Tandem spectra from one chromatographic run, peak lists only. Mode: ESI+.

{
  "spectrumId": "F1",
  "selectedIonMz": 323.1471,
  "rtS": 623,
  "peaks": [[323.146,100],[229.048,11],[226.078,10],[282.089,9],[281.134,9],[181.065,8],[251.058,8],[235.072,8],[263.124,8],[115.961,8],[169.065,7],[281.080,7],[177.058,7],[260.173,7]]
}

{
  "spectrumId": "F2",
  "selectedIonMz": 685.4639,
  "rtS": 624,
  "peaks": [[685.465,100],[683.445,68],[682.440,19],[349.199,11],[389.227,11],[333.208,10],[373.228,7],[334.211,6],[331.191,6],[335.229,6],[405.222,6],[307.150,5],[559.392,4],[347.179,4]]
}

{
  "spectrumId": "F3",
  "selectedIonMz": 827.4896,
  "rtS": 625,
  "peaks": [[827.489,100],[809.474,18],[549.272,10],[729.412,8],[519.286,8],[810.480,6],[331.199,5],[431.313,5],[243.077,4],[587.467,4],[591.323,4],[95.083,4],[825.496,4],[275.209,3]]
}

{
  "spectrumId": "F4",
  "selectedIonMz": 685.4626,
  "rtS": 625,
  "peaks": [[683.446,100],[685.462,81],[682.438,20],[333.200,18],[349.202,13],[389.229,10],[683.374,8],[409.253,7],[375.250,7],[431.321,6],[335.257,6],[350.221,5],[387.210,5],[681.452,5]]
}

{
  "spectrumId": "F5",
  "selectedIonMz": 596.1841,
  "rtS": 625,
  "peaks": [[596.183,100],[494.148,33],[593.276,22],[496.152,16],[480.123,15],[467.121,11],[567.160,11],[568.182,10],[594.278,10],[467.381,10],[466.113,10],[495.156,10],[407.225,10],[464.096,9]]
}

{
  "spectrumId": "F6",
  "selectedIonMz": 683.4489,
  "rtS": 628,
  "peaks": [[681.431,100],[683.448,81],[347.185,44],[635.287,16],[575.262,14],[681.320,9],[323.143,8],[317.202,8],[349.203,7],[559.393,7],[337.164,6],[636.290,6],[667.400,6],[331.186,5]]
}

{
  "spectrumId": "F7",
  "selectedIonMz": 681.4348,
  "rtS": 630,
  "peaks": [[681.431,100],[347.187,35],[635.290,22],[333.202,16],[575.266,15],[349.198,15],[389.233,12],[585.385,8],[636.301,8],[247.119,7],[335.257,6],[576.277,6],[667.452,6],[679.456,6]]
}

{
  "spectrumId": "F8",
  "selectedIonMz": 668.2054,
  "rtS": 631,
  "peaks": [[594.166,100],[541.391,86],[596.169,84],[494.153,83],[335.182,81],[668.210,50],[391.216,49],[595.183,41],[521.144,32],[495.158,30],[520.140,27],[664.489,27],[542.386,25],[666.451,24]]
}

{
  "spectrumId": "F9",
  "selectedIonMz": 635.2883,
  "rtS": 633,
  "peaks": [[575.264,100],[635.286,86],[576.271,40],[432.193,26],[474.211,25],[633.479,21],[433.196,18],[633.428,17],[547.235,17],[475.215,16],[403.203,13],[460.201,13],[431.182,12],[303.159,12]]
}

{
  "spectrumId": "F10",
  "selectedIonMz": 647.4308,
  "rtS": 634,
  "peaks": [[521.421,100],[522.426,42],[335.261,11],[612.440,8],[277.183,7],[149.135,7],[611.434,7],[95.083,6],[351.216,6],[241.173,6],[137.059,6],[263.237,6],[523.423,5],[167.143,5]]
}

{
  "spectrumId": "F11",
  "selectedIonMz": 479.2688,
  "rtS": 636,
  "peaks": [[479.270,100],[251.070,23],[252.072,11],[476.370,6],[477.391,6],[325.143,5],[248.112,5],[224.046,5],[125.069,4],[153.089,4],[179.066,4],[118.922,4],[415.360,4],[401.339,4]]
}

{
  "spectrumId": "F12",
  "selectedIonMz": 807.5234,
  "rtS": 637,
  "peaks": [[807.524,100],[551.290,12],[497.320,5],[243.076,3],[803.498,2],[481.370,2],[423.220,2],[671.277,2],[804.487,2],[365.221,2],[275.188,2],[309.196,1],[333.192,1],[552.284,1]]
}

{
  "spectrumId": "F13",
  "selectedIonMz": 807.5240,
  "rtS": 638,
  "peaks": [[807.527,100],[551.287,14],[497.309,6],[333.202,4],[203.144,3],[81.036,2],[803.488,2],[628.463,2],[291.202,2],[243.091,2],[645.467,2],[365.937,2],[805.494,2],[668.464,2]]
}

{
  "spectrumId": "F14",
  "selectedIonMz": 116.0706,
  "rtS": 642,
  "peaks": [[116.071,100],[92.949,6]]
}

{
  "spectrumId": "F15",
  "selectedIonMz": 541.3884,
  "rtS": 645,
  "peaks": [[541.381,100],[281.083,34],[539.287,33],[109.102,22],[256.262,21],[193.083,19],[539.419,19],[137.061,18],[141.163,18],[144.090,18],[147.118,18],[263.250,17],[291.165,17],[131.008,17]]
}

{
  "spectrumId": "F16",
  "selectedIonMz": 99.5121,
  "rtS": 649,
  "peaks": [[97.009,100],[89.003,19],[88.001,3]]
}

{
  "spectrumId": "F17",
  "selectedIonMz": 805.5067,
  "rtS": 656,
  "peaks": [[805.508,100],[497.307,18],[549.268,11],[175.148,3],[123.039,3],[365.236,3],[667.456,3],[117.072,3],[212.996,3],[313.282,2],[668.459,2],[802.550,2],[104.074,2],[550.274,2]]
}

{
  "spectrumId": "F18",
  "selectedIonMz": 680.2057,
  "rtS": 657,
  "peaks": [[680.203,100],[534.145,95],[621.187,88],[620.195,80],[506.145,77],[678.471,74],[622.182,58],[552.150,40],[551.521,36],[623.181,34],[490.114,33],[536.141,32],[125.021,30],[504.133,30]]
}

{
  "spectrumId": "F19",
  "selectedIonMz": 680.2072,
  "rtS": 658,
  "peaks": [[677.525,100],[680.205,99],[441.115,78],[441.246,66],[620.188,56],[678.296,54],[355.226,49],[643.453,49],[623.181,47],[242.109,44],[272.176,44],[347.300,44],[365.191,44],[353.262,41]]
}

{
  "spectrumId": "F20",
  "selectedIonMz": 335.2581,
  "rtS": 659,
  "peaks": [[335.254,100],[107.082,27],[149.089,11],[265.117,11],[119.088,10],[261.225,10],[99.082,10],[205.109,10],[319.211,10],[163.037,9],[178.927,9],[95.088,9],[163.150,9],[133.099,8]]
}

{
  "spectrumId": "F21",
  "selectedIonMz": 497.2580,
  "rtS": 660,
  "peaks": [[335.154,100],[332.151,73],[335.254,65],[145.048,52],[227.036,52],[189.006,45],[336.157,44],[337.141,44],[279.087,38],[127.038,38],[243.054,34],[107.087,33],[197.020,33],[167.035,32]]
}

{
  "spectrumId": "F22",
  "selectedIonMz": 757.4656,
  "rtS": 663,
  "peaks": [[754.543,100],[613.446,99],[755.549,54],[614.451,45],[277.181,45],[137.060,30],[631.459,14],[632.457,10],[615.458,10],[249.184,8],[278.183,7],[231.175,7],[337.272,6],[147.115,5]]
}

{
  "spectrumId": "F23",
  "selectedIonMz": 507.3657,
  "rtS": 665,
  "peaks": [[507.367,100],[281.084,6],[265.083,5],[335.254,5],[229.137,5],[266.090,4],[299.087,4],[401.306,4],[259.096,4],[218.092,3],[504.323,3],[201.072,3],[206.030,3],[259.179,3]]
}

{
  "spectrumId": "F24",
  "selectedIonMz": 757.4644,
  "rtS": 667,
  "peaks": [[613.447,100],[614.450,60],[137.060,40],[277.181,37],[631.454,21],[184.072,12],[615.452,11],[754.542,11],[231.174,10],[337.277,9],[249.185,8],[628.464,7],[755.542,7],[138.060,6]]
}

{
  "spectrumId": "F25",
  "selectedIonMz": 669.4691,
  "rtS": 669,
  "peaks": [[669.470,100],[667.459,80],[666.446,29],[333.202,28],[389.224,23],[667.326,16],[667.388,12],[335.226,12],[666.301,12],[636.265,9],[432.166,8],[229.089,8],[426.512,8],[149.000,7]]
}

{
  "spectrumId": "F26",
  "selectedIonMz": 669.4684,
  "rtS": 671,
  "peaks": [[667.450,100],[669.467,84],[666.442,70],[667.393,61],[667.325,19],[666.302,15],[541.377,12],[331.185,12],[388.219,11],[373.235,11],[333.201,10],[335.259,9],[539.293,9],[125.093,9]]
}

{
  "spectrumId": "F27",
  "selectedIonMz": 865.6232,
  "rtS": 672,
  "peaks": [[865.626,100],[643.289,9],[604.534,5],[863.557,4],[335.152,4],[644.294,4],[603.545,3],[623.309,3],[747.384,3],[123.037,3],[621.278,3],[460.220,2],[559.391,2],[133.085,2]]
}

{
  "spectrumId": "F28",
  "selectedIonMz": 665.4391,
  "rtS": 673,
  "peaks": [[665.440,100],[662.469,20],[541.383,10],[331.192,9],[663.473,9],[536.403,5],[332.192,5],[148.997,4],[335.260,4],[223.134,4],[95.087,4],[135.114,4],[335.225,4],[333.203,4]]
}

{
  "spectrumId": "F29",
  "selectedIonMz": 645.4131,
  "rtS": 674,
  "peaks": [[519.406,100],[520.406,39],[643.291,33],[643.461,19],[95.085,12],[291.190,9],[335.260,8],[626.468,7],[625.451,7],[183.045,7],[337.273,6],[175.149,6],[81.072,5],[365.181,5]]
}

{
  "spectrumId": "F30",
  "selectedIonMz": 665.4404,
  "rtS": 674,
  "peaks": [[665.439,100],[541.386,19],[149.000,10],[519.416,7],[662.459,7],[542.384,7],[387.224,6],[327.159,6],[333.204,6],[649.319,6],[663.319,6],[335.233,6],[239.070,6],[331.193,5]]
}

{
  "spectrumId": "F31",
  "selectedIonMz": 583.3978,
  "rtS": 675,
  "peaks": [[583.397,100],[243.102,42],[245.119,27],[247.130,10],[581.417,9],[189.054,9],[246.128,7],[244.111,6],[175.037,6],[580.397,5],[303.160,5],[338.345,5],[581.362,5],[107.088,4]]
}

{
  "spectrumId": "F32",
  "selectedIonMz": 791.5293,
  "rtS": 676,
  "peaks": [[791.531,100],[535.288,10],[497.312,5],[243.086,2],[569.328,2],[789.522,2],[536.300,1],[317.205,1],[721.452,1],[498.309,1],[629.472,1],[570.334,1],[185.042,1],[275.202,1]]
}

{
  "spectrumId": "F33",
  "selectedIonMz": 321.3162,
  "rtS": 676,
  "peaks": [[123.115,100],[97.103,69],[135.118,62],[281.078,62],[319.223,56],[219.166,55],[205.193,47],[303.312,46],[233.079,45],[213.051,41],[95.082,37],[83.083,36],[139.033,36],[233.110,36]]
}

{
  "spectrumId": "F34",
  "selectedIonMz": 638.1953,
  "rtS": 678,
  "peaks": [[638.198,100],[610.199,100],[564.157,94],[611.202,46],[612.196,45],[453.110,40],[566.157,31],[565.157,17],[454.120,16],[549.125,16],[455.109,15],[534.112,13],[481.143,11],[613.204,11]]
}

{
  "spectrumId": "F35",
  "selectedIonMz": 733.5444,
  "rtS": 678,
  "peaks": [[733.546,100],[277.218,3],[133.099,2],[665.431,2],[495.312,2],[489.356,2],[654.726,2],[385.244,1],[365.240,1],[111.120,1],[562.415,1],[716.694,1],[503.890,1],[455.279,1]]
}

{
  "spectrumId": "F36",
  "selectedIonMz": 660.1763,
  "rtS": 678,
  "peaks": [[660.177,100],[632.148,7],[331.185,7],[535.405,5],[544.087,5],[535.365,4],[95.086,4],[137.132,3],[405.217,3],[645.514,3],[531.415,3],[269.192,3],[536.401,3],[484.100,3]]
}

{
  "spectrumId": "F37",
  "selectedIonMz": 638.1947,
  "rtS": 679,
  "peaks": [[610.200,100],[638.196,88],[564.157,61],[453.114,49],[612.195,43],[566.155,39],[611.206,36],[455.114,28],[565.164,26],[534.106,22],[613.205,18],[549.134,15],[452.105,11],[454.116,11]]
}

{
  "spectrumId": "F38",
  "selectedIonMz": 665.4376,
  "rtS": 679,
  "peaks": [[665.439,100],[662.181,37],[333.205,16],[663.177,16],[541.386,9],[331.189,8],[543.406,7],[389.229,6],[519.402,5],[247.136,5],[335.261,5],[546.090,4],[387.203,4],[536.402,4]]
}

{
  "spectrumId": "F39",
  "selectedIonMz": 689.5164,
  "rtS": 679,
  "peaks": [[689.518,100],[687.484,4],[123.040,1],[190.912,1],[532.186,1],[566.395,1],[492.104,1],[594.267,1],[666.177,1],[631.232,1],[407.250,1],[687.300,1],[536.130,1],[228.033,1]]
}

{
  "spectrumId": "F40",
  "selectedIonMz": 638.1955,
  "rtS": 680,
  "peaks": [[638.195,100],[610.198,81],[564.158,69],[612.200,57],[453.110,53],[611.207,39],[566.153,33],[534.121,22],[549.138,20],[455.112,20],[565.170,19],[613.198,18],[535.116,16],[492.105,15]]
}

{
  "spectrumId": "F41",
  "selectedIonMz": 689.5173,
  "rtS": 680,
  "peaks": [[689.518,100],[687.475,5],[565.386,3],[566.392,3],[687.354,2],[137.059,1],[85.098,1],[311.142,1],[343.237,1],[673.053,1],[121.059,1],[507.989,1],[235.085,1],[313.079,1]]
}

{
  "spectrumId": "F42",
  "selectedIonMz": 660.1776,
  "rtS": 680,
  "peaks": [[660.175,100],[531.413,11],[535.402,9],[634.147,7],[657.470,7],[95.084,7],[357.157,6],[658.158,5],[312.254,5],[283.204,5],[407.247,5],[91.054,4],[293.073,4],[401.174,4]]
}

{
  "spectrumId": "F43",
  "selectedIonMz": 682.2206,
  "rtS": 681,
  "peaks": [[622.200,100],[494.151,75],[624.200,61],[682.220,49],[623.201,35],[496.151,35],[495.157,29],[506.113,21],[520.133,16],[492.102,15],[522.135,15],[493.110,13],[479.128,13],[521.141,12]]
}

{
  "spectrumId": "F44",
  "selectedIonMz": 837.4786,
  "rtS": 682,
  "peaks": [[611.469,100],[837.481,91],[612.465,48],[573.488,39],[835.564,36],[373.228,19],[574.487,18],[834.544,14],[581.294,9],[577.522,9],[353.265,9],[354.262,8],[334.247,8],[833.573,8]]
}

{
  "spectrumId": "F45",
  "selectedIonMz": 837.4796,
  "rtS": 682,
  "peaks": [[837.477,100],[611.464,96],[835.570,46],[612.473,39],[573.493,28],[373.238,19],[833.567,18],[353.264,16],[355.231,12],[334.250,11],[613.473,11],[313.273,11],[574.487,10],[521.139,8]]
}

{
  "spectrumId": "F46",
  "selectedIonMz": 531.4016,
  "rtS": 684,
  "peaks": [[531.400,100],[119.085,4],[277.135,4],[529.289,3],[175.041,3],[253.132,2],[529.387,2],[483.361,2],[101.062,2],[493.417,2],[323.734,2],[97.102,2],[141.093,2],[107.085,2]]
}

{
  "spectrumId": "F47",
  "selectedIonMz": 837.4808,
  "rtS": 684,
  "peaks": [[837.478,100],[611.460,58],[835.564,43],[612.470,28],[573.490,26],[574.493,16],[353.268,15],[833.571,12],[834.573,11],[515.138,7],[373.234,7],[522.128,7],[551.282,6],[329.157,6]]
}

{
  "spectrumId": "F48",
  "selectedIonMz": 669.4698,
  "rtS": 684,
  "peaks": [[543.405,100],[669.471,99],[666.445,44],[544.417,26],[333.202,16],[667.445,11],[335.218,11],[207.136,10],[667.387,7],[81.033,6],[545.414,6],[391.244,6],[119.086,6],[345.243,5]]
}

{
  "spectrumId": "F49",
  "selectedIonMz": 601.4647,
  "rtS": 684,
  "peaks": [[601.466,100],[599.262,33],[599.430,3],[327.135,2],[155.107,1],[599.344,1],[299.096,1],[81.029,1],[233.111,1],[586.508,1],[468.217,1],[271.144,1],[341.153,1],[345.237,1]]
}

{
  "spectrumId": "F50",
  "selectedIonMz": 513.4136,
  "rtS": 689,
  "peaks": [[513.413,100],[511.287,10],[128.952,6],[395.164,6],[413.753,5],[141.090,5],[406.189,5],[265.129,5],[323.143,5],[315.054,5],[138.076,5],[283.268,5],[363.171,5],[124.040,4]]
}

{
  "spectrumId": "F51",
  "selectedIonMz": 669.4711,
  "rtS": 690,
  "peaks": [[669.472,100],[333.206,20],[667.350,8],[543.409,8],[667.448,7],[334.205,5],[337.290,5],[389.231,4],[666.269,4],[335.189,4],[390.237,4],[667.493,3],[666.478,3],[485.348,3]]
}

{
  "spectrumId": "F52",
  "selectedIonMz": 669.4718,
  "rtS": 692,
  "peaks": [[669.472,100],[333.201,11],[667.441,9],[667.382,6],[667.481,5],[349.200,5],[389.225,5],[667.301,5],[335.178,4],[666.288,4],[102.089,4],[111.121,3],[271.113,3],[159.031,3]]
}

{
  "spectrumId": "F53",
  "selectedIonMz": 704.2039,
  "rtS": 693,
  "peaks": [[575.505,100],[704.206,80],[576.507,36],[577.510,15],[183.046,8],[574.493,8],[313.279,6],[575.448,6],[95.085,5],[701.472,5],[85.101,4],[81.069,4],[263.234,4],[175.151,4]]
}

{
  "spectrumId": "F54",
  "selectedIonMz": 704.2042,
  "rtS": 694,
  "peaks": [[575.505,100],[576.510,51],[704.210,39],[577.522,14],[85.102,11],[651.461,11],[574.491,9],[95.087,8],[701.494,7],[239.245,6],[183.039,6],[701.377,6],[109.099,6],[221.112,5]]
}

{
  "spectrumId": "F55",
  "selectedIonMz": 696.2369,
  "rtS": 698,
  "peaks": [[622.202,100],[494.154,92],[696.236,52],[624.200,48],[623.204,42],[496.150,33],[506.115,29],[495.154,26],[492.104,20],[508.115,20],[363.215,19],[520.128,18],[625.202,17],[521.143,14]]
}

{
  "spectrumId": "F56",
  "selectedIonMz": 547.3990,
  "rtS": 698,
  "peaks": [[547.394,100],[291.155,26],[509.320,14],[291.196,13],[545.455,11],[545.289,10],[487.333,10],[307.151,9],[386.229,9],[545.409,9],[335.261,8],[336.192,8],[105.073,8],[207.071,7]]
}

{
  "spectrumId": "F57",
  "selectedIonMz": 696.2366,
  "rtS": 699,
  "peaks": [[622.200,100],[494.151,85],[624.202,54],[623.206,48],[696.242,44],[495.158,33],[625.206,31],[496.152,31],[363.215,26],[492.100,25],[520.129,24],[521.137,24],[506.116,23],[419.239,16]]
}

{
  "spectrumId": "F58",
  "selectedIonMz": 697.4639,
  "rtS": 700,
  "peaks": [[697.465,100],[622.200,89],[494.153,40],[624.201,35],[623.198,34],[575.504,28],[496.149,21],[573.489,20],[521.135,18],[363.211,15],[695.234,14],[495.153,13],[419.244,12],[506.118,11]]
}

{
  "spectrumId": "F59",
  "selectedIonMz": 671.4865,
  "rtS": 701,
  "peaks": [[671.484,100],[668.459,25],[335.218,13],[669.482,9],[349.143,6],[341.198,5],[391.247,5],[667.468,5],[653.725,5],[669.416,5],[301.211,5],[669.394,5],[542.397,5],[212.803,5]]
}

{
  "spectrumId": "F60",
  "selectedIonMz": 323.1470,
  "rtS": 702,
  "peaks": [[323.149,100],[241.053,20],[281.080,16],[239.070,14],[213.053,11],[321.128,7],[297.122,7],[159.113,7],[321.162,7],[157.065,6],[215.070,6],[281.042,6],[217.872,6],[271.096,6]]
}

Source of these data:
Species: Citrus sinensis
Instrument: maXis 4G
Preparation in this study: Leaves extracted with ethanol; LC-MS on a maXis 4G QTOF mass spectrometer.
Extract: ethanol
Method: maXis 4G LC-MS
Material: leaf
Dataset: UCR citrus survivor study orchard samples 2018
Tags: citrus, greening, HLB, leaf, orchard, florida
